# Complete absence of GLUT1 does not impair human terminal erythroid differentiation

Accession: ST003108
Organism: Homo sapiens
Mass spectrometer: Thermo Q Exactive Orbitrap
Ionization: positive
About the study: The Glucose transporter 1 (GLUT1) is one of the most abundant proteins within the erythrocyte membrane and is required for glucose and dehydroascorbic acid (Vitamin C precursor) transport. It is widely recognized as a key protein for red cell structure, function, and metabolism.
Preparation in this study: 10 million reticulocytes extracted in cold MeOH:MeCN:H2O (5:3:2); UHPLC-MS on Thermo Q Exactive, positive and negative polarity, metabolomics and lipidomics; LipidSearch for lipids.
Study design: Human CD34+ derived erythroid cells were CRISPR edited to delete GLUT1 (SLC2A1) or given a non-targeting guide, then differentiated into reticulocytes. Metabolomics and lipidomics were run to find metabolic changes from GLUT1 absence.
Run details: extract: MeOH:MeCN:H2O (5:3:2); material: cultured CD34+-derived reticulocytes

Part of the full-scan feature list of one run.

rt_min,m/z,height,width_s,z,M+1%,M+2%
2.79,664.4560,1.1e4,12,-,-,-
2.79,680.4793,1.0e4,12,-,-,-
2.79,140.9512,9.2e3,24,-,-,-
2.79,882.4893,8.0e3,17,-,-,-
2.79,867.5430,7.8e3,14,-,-,-
2.79,433.2978,7.1e3,8,-,-,-
2.80,282.2788,1.9e5,3,1,19,-
2.80,162.9068,4.3e4,29,-,-,-
2.80,343.1311,8.8e3,12,-,-,-
2.80,521.5117,8.6e3,6,-,-,-
2.80,814.5535,7.6e3,11,-,-,-
2.80,814.6281,5.6e3,7,-,-,-
2.81,270.2788,2.1e4,2,-,-,-
2.81,252.8760,9.4e3,24,-,-,-
2.81,212.1360,5.3e3,6,-,-,-
2.82,249.9149,1.6e4,30,-,-,-
2.82,417.3357,1.3e4,2,-,-,-
2.82,77.9995,8.2e3,16,-,-,-
2.82,794.5671,7.4e3,8,-,-,-
2.82,304.8938,7.3e3,15,-,-,-
2.82,111.5220,6.8e3,5,-,-,-
2.82,270.9773,5.7e3,3,-,-,-
2.82,540.4464,7.9e4,5,1,28,-
2.82,206.8937,1.6e4,29,-,-,-
2.82,174.9533,1.1e4,28,-,-,-
2.82,208.8907,9.6e3,27,-,-,-
2.82,749.6215,6.6e3,8,-,-,-
2.82,115.5740,6.5e3,16,-,-,-
2.83,496.4201,1.1e5,5,1,31,-
2.83,584.4724,4.5e4,5,1,28,-
2.83,109.0227,2.5e4,29,-,-,-
2.83,501.3754,2.4e4,4,-,-,-
2.83,708.5104,1.7e4,13,-,-,-
2.83,138.1025,1.5e4,5,-,-,-
2.83,782.6009,1.3e4,8,-,-,-
2.83,131.9298,1.2e4,21,-,-,-
2.83,866.5410,9.5e3,28,-,-,-
2.83,239.1486,9.1e3,5,-,-,-
2.83,429.3184,8.8e3,47,-,-,-
2.83,545.4016,7.8e3,3,-,-,-
